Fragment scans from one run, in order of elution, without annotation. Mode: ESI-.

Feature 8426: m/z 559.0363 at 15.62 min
m/z | Relative intensity
--- | ---
78.9694 | 1
166.1968 | 1
215.1916 | 17
215.2135 | 1
429.7551 | 1
471.0212 | 1
539.0212 | 1
559.0356 | 100

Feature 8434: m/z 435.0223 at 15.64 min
m/z | Relative intensity
--- | ---
60.9480 | 1
152.9949 | 1
327.0061 | 2
347.0129 | 2
367.0193 | 1
374.9883 | 1
395.0027 | 1
415.0202 | 2
435.0233 | 100

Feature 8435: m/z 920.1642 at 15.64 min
m/z | Relative intensity
--- | ---
209.8968 | 23
219.0369 | 100
280.1152 | 25
920.1644 | 38

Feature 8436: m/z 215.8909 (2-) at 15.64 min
m/z | Relative intensity
--- | ---
60.6276 | 6
61.9873 | 4
65.1315 | 3
125.8725 | 100
126.8808 | 10
157.8622 | 30
170.8709 | 5
195.9910 | 4
218.0605 | 8
218.0866 | 12

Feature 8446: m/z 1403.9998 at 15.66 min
m/z | Relative intensity
--- | ---
114.8739 | 7
152.9953 | 40
255.2334 | 100
281.2486 | 40
301.7078 | 32
391.2241 | 20
618.9028 | 8
673.4874 | 10
697.7229 | 9
708.9121 | 12
709.0536 | 17
1004.3278 | 9

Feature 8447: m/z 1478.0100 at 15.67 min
m/z | Relative intensity
--- | ---
152.9958 | 99
175.0374 | 25
255.2295 | 27
279.2319 | 100
281.2473 | 88
301.7033 | 76
360.6887 | 30
399.2272 | 27
701.7449 | 39
701.8654 | 28

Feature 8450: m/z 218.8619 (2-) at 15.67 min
m/z | Relative intensity
--- | ---
55.9840 | 7
56.3423 | 7
58.4259 | 8
60.5971 | 16
61.9873 | 13
64.2027 | 8
68.8188 | 8
70.3922 | 9
91.9571 | 8
108.8805 | 8
129.7431 | 8
142.8971 | 11
143.7564 | 10
144.5962 | 7
158.8927 | 17
160.8418 | 100
164.0144 | 9
169.8436 | 10
170.9885 | 18
174.9895 | 59
178.9925 | 32
184.8759 | 17
190.9920 | 25
198.9837 | 40
198.9990 | 42
201.8349 | 32
201.8795 | 9
237.8575 | 10

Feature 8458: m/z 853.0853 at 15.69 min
m/z | Relative intensity
--- | ---
60.9482 | 26
151.0443 | 10
213.0153 | 13
223.7552 | 9
290.8331 | 8
539.2757 | 10
701.1940 | 10
799.3009 | 10
853.0879 | 100

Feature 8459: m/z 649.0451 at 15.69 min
m/z | Relative intensity
--- | ---
60.9464 | 1
60.9492 | 1
72.0446 | 1
213.0145 | 2
347.0115 | 2
367.0172 | 1
367.1816 | 1
387.0221 | 1
435.0230 | 20
518.6870 | 1
521.0284 | 2
580.0504 | 2
629.0423 | 3
649.0464 | 100

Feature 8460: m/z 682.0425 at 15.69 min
m/z | Relative intensity
--- | ---
60.9443 | 3
60.9475 | 3
143.0108 | 20
213.0143 | 38
229.0093 | 5
239.0118 | 7
453.0338 | 100
650.0523 | 6
682.0444 | 43

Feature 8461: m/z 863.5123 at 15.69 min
m/z | Relative intensity
--- | ---
78.0802 | 74
100.9126 | 73
103.0292 | 68
185.1631 | 96
213.0159 | 90
435.0293 | 82
466.0535 | 100

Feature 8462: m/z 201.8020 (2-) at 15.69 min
m/z | Relative intensity
--- | ---
159.8931 | 4
164.8356 | 100
166.8327 | 31
201.8019 | 82

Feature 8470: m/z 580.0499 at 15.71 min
m/z | Relative intensity
--- | ---
98.0013 | 1
133.0421 | 1
209.8811 | 1
367.0354 | 8
491.0470 | 2
559.0369 | 2
560.0460 | 2
580.0502 | 100

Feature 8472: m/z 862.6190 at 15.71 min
m/z | Relative intensity
--- | ---
144.1147 | 22
180.1774 | 23
213.0144 | 25
219.0631 | 100
424.6755 | 20
619.1393 | 24
703.0290 | 19

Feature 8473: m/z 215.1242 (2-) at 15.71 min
m/z | Relative intensity
--- | ---
53.9389 | 7
86.8179 | 7
116.9950 | 12
125.8725 | 100
128.9952 | 21
153.0920 | 8
153.1275 | 13
157.8627 | 31
159.0418 | 10
159.2291 | 7
166.9927 | 43
167.0074 | 8
171.1018 | 11
182.8603 | 53
194.9876 | 58
195.0050 | 12
197.1181 | 14
219.0476 | 16
219.0721 | 13

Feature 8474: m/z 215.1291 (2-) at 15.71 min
m/z | Relative intensity
--- | ---
60.5936 | 9
71.2286 | 7
83.5765 | 6
125.8725 | 100
128.9950 | 16
138.9983 | 6
140.2613 | 7
140.7201 | 6
153.1284 | 17
157.8629 | 38
159.0413 | 8
166.9925 | 35
171.1023 | 15
182.8595 | 52
194.9878 | 66
195.0063 | 13
197.1189 | 13
215.1280 | 34
219.0371 | 20
219.0628 | 12

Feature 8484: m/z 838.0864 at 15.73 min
m/z | Relative intensity
--- | ---
59.8911 | 23
60.9465 | 57
78.9583 | 31
120.8508 | 27
152.9957 | 59
241.0058 | 24
283.2633 | 33
301.7083 | 60
701.4584 | 54
838.0840 | 100

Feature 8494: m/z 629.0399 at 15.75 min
m/z | Relative intensity
--- | ---
50.0692 | 1
60.9500 | 3
80.9871 | 1
236.1080 | 1
275.9431 | 1
284.3250 | 1
301.7049 | 2
417.6775 | 1
481.0091 | 2
551.1041 | 1
609.0297 | 2
629.0396 | 100

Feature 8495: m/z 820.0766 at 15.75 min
m/z | Relative intensity
--- | ---
170.0224 | 18
219.0530 | 49
219.0791 | 32
264.0472 | 14
624.3318 | 16
703.7283 | 16
754.5079 | 15
820.0759 | 100

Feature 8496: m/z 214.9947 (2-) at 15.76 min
m/z | Relative intensity
--- | ---
54.7298 | 6
60.9462 | 12
60.9491 | 10
116.9954 | 10
125.8723 | 52
128.9954 | 19
152.8682 | 6
153.1284 | 11
157.8629 | 16
159.0423 | 15
166.9924 | 40
171.1018 | 6
182.8600 | 62
186.9992 | 7
192.1329 | 7
194.9877 | 72
195.0062 | 16
214.9940 | 100

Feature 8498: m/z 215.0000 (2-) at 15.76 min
m/z | Relative intensity
--- | ---
59.0127 | 10
60.5942 | 16
102.6518 | 8
116.9949 | 14
117.0218 | 8
117.6742 | 8
125.8726 | 66
128.9948 | 28
153.1278 | 15
157.8626 | 31
159.0423 | 15
166.9922 | 48
171.1025 | 12
182.8599 | 93
194.9871 | 100
195.0066 | 20
197.1187 | 15
219.0624 | 33

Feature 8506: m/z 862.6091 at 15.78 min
m/z | Relative intensity
--- | ---
65.0735 | 26
70.1047 | 31
77.0645 | 29
106.9603 | 30
213.0143 | 41
218.9479 | 100
267.0157 | 29
779.5966 | 30

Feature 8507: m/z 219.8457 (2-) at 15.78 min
m/z | Relative intensity
--- | ---
60.9538 | 1
129.8662 | 1
159.8927 | 1
160.8416 | 8
166.8657 | 1
184.8754 | 1
201.8350 | 3
201.8788 | 1
202.8876 | 1
219.8455 | 100

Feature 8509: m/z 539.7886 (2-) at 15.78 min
m/z | Relative intensity
--- | ---
57.9365 | 19
60.9465 | 21
60.9497 | 42
80.7843 | 18
102.9480 | 61
111.6213 | 17
118.9431 | 29
123.9705 | 18
126.2882 | 19
145.9309 | 19
146.9384 | 100
162.9327 | 25
174.8786 | 38
175.9406 | 26
187.9415 | 64
190.9284 | 64
218.8694 | 32
221.4937 | 22
236.8787 | 36
280.8706 | 79
281.1277 | 19
301.6578 | 35
352.8556 | 25
389.4816 | 20
519.0231 | 22
520.0206 | 24
523.3450 | 19

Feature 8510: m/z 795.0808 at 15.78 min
m/z | Relative intensity
--- | ---
60.9442 | 43
78.9579 | 25
213.0139 | 27
314.0513 | 16
342.4080 | 17
344.3803 | 20
702.5225 | 23
795.0802 | 100

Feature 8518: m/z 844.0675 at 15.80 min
m/z | Relative intensity
--- | ---
60.9487 | 100
290.8358 | 52
295.7506 | 45
301.7090 | 94
309.7059 | 46
503.0161 | 47
701.5234 | 69
844.0780 | 78

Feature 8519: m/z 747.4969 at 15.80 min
m/z | Relative intensity
--- | ---
60.9428 | 9
60.9462 | 16
78.9580 | 45
152.9951 | 68
167.8174 | 9
281.2482 | 15
283.2655 | 100
284.3300 | 9
419.2545 | 14
532.8203 | 9
589.4391 | 10
701.4748 | 9
701.9091 | 9

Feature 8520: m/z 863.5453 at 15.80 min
m/z | Relative intensity
--- | ---
146.8445 | 27
171.8870 | 22
200.7814 | 20
203.1270 | 20
213.0154 | 41
218.1067 | 100
218.1320 | 44
389.0865 | 20
406.4433 | 25
407.3385 | 24
492.5684 | 26
499.7758 | 25
523.1225 | 24
626.0958 | 26
638.5865 | 23
692.3436 | 22

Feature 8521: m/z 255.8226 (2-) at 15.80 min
m/z | Relative intensity
--- | ---
215.1929 | 4
219.8455 | 100

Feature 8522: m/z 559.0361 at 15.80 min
m/z | Relative intensity
--- | ---
215.1922 | 16
519.0182 | 2
539.0295 | 2
559.0359 | 100

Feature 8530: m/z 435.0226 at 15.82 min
m/z | Relative intensity
--- | ---
152.9955 | 1
218.0821 | 2
327.0067 | 2
347.0124 | 2
367.0167 | 1
374.9938 | 1
395.0056 | 1
415.0209 | 3
435.0233 | 100

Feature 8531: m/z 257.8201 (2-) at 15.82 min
m/z | Relative intensity
--- | ---
219.8455 | 46
221.8425 | 100

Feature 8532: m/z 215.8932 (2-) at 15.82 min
m/z | Relative intensity
--- | ---
55.4234 | 5
58.2304 | 6
60.5954 | 11
61.9872 | 6
125.8725 | 100
126.8807 | 9
126.8914 | 5
157.8623 | 30
172.9906 | 6
197.1185 | 8
219.0432 | 27

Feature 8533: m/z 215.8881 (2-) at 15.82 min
m/z | Relative intensity
--- | ---
52.4568 | 6
60.9479 | 14
61.9871 | 7
125.8723 | 100
126.8806 | 10
145.4505 | 6
157.8629 | 25
159.0419 | 5
169.3984 | 5
182.7138 | 6
237.9771 | 5

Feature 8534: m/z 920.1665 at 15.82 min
m/z | Relative intensity
--- | ---
96.9246 | 54
282.9475 | 65
352.0980 | 57
400.2160 | 56
474.5701 | 61
606.8669 | 58
634.0403 | 55
702.7002 | 90
920.1538 | 100

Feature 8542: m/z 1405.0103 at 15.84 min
m/z | Relative intensity
--- | ---
152.9960 | 42
218.8755 | 35
218.9015 | 19
255.2332 | 100
256.2353 | 18
281.2473 | 35
282.2513 | 11
302.6741 | 9
309.9387 | 14
358.6595 | 9
391.2268 | 15
466.3940 | 10
485.1720 | 12
738.1331 | 10

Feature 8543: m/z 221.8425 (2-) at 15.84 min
m/z | Relative intensity
--- | ---
60.9474 | 1
99.9243 | 1
118.8988 | 1
121.0286 | 1
133.0436 | 1
141.8677 | 1
147.9019 | 1
154.9916 | 1
162.8385 | 12
176.8367 | 8
176.9049 | 1
186.8730 | 1
202.8858 | 1
203.8314 | 2
203.8760 | 1
204.8825 | 1
219.8459 | 1
221.8425 | 100

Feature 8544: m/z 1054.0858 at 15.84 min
m/z | Relative intensity
--- | ---
130.8471 | 19
147.1593 | 19
291.3248 | 20
884.1734 | 20
1054.0995 | 100

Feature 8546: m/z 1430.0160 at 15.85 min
m/z | Relative intensity
--- | ---
117.9132 | 14
118.8496 | 15
152.9953 | 57
217.8060 | 16
253.2133 | 18
255.2336 | 100
281.2498 | 79
301.7107 | 33
302.8625 | 14
391.2273 | 22
695.9417 | 15
708.5381 | 48
874.6007 | 16
923.1957 | 15

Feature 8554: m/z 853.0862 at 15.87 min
m/z | Relative intensity
--- | ---
60.9475 | 26
101.0916 | 7
177.1037 | 9
213.0149 | 19
655.0553 | 8
701.8506 | 12
853.0886 | 100

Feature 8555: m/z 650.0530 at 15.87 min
m/z | Relative intensity
--- | ---
60.9487 | 4
213.0143 | 19
317.9542 | 2
328.0124 | 3
367.0194 | 3
368.0263 | 4
435.0230 | 12
436.0283 | 7
581.0511 | 4
630.0416 | 3
650.0507 | 100

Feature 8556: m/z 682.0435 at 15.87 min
m/z | Relative intensity
--- | ---
143.0107 | 19
213.0144 | 46
229.0098 | 5
239.0105 | 5
403.0373 | 4
453.0334 | 100
650.0511 | 8
682.0444 | 49

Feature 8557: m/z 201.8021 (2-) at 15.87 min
m/z | Relative intensity
--- | ---
159.8932 | 6
164.8356 | 100
166.8327 | 31
201.8019 | 84

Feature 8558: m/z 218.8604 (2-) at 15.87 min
m/z | Relative intensity
--- | ---
60.5974 | 20
69.7412 | 12
75.1822 | 12
79.0640 | 14
132.9897 | 24
133.5590 | 12
154.9922 | 21
158.8929 | 15
160.8413 | 83
170.9869 | 46
174.9894 | 100
175.0376 | 31
178.9923 | 64
179.0080 | 12
184.8758 | 16
188.8224 | 14
190.5531 | 14
190.9920 | 28
198.9832 | 60
198.9997 | 73
199.0172 | 21
201.8352 | 38
202.8866 | 19

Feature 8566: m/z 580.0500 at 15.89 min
m/z | Relative intensity
--- | ---
367.0352 | 6
491.0467 | 1
511.0475 | 1
559.0339 | 2
560.0421 | 1
580.0500 | 100

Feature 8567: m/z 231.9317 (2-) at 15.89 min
m/z | Relative intensity
--- | ---
56.3640 | 4
60.9480 | 4
84.9377 | 26
85.9455 | 8
99.9248 | 100
100.9327 | 40
101.9404 | 6
113.9408 | 9
115.9198 | 65
116.9276 | 48
127.8695 | 12
128.9276 | 7
129.9354 | 33
141.9357 | 8
142.9434 | 35
143.9513 | 41
144.9227 | 26
147.9465 | 12
157.9308 | 9
159.8595 | 5
160.0463 | 5
175.9415 | 93
186.9341 | 48
187.9414 | 61
218.6186 | 10
218.6548 | 4
218.9243 | 12
244.6098 | 3

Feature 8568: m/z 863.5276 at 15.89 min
m/z | Relative intensity
--- | ---
85.8742 | 24
213.0149 | 28
219.0644 | 100

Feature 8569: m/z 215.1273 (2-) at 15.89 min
m/z | Relative intensity
--- | ---
54.3552 | 9
55.9992 | 11
60.5938 | 18
88.5658 | 10
104.0369 | 11
125.0974 | 11
125.8726 | 100
128.9953 | 36
153.1286 | 19
157.8631 | 29
159.0420 | 16
166.9922 | 46
177.5559 | 9
182.8589 | 88
194.9874 | 97
195.0063 | 19
197.1167 | 11
215.1291 | 47
219.0576 | 48

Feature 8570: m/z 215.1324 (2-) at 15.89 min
m/z | Relative intensity
--- | ---
51.0061 | 8
58.0444 | 6
59.0131 | 7
77.6493 | 6
84.7546 | 7
116.9942 | 10
122.9084 | 7
125.8725 | 100
127.8694 | 8
128.9946 | 17
153.1272 | 12
157.8623 | 26
158.1115 | 7
159.0416 | 16
166.9926 | 39
167.0089 | 9
169.7850 | 7
171.1019 | 15
182.8599 | 60
194.9873 | 66
195.0063 | 17
197.1183 | 16
200.8825 | 8
215.1284 | 25
219.0444 | 29

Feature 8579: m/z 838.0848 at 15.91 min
m/z | Relative intensity
--- | ---
60.9508 | 29
60.9539 | 40
78.9248 | 23
152.9966 | 47
204.8747 | 25
283.2646 | 66
284.2686 | 29
455.3983 | 25
708.6395 | 39
740.3623 | 22
753.2849 | 26
838.0834 | 100

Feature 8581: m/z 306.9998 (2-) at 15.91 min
m/z | Relative intensity
--- | ---
60.9483 | 3
70.8844 | 2
86.9201 | 2
96.9593 | 3
116.8561 | 2
123.4488 | 2
126.3499 | 2
176.1162 | 2
240.9900 | 2
247.0000 | 3
266.9892 | 9
286.9917 | 29
301.7037 | 6
306.9998 | 100
323.9289 | 2

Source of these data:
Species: Danio rerio
Mass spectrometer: Thermo Q Exactive HF-X Orbitrap
Genotype: wild type
Method: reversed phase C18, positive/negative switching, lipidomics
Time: 4 weeks
Material: muscle
Sample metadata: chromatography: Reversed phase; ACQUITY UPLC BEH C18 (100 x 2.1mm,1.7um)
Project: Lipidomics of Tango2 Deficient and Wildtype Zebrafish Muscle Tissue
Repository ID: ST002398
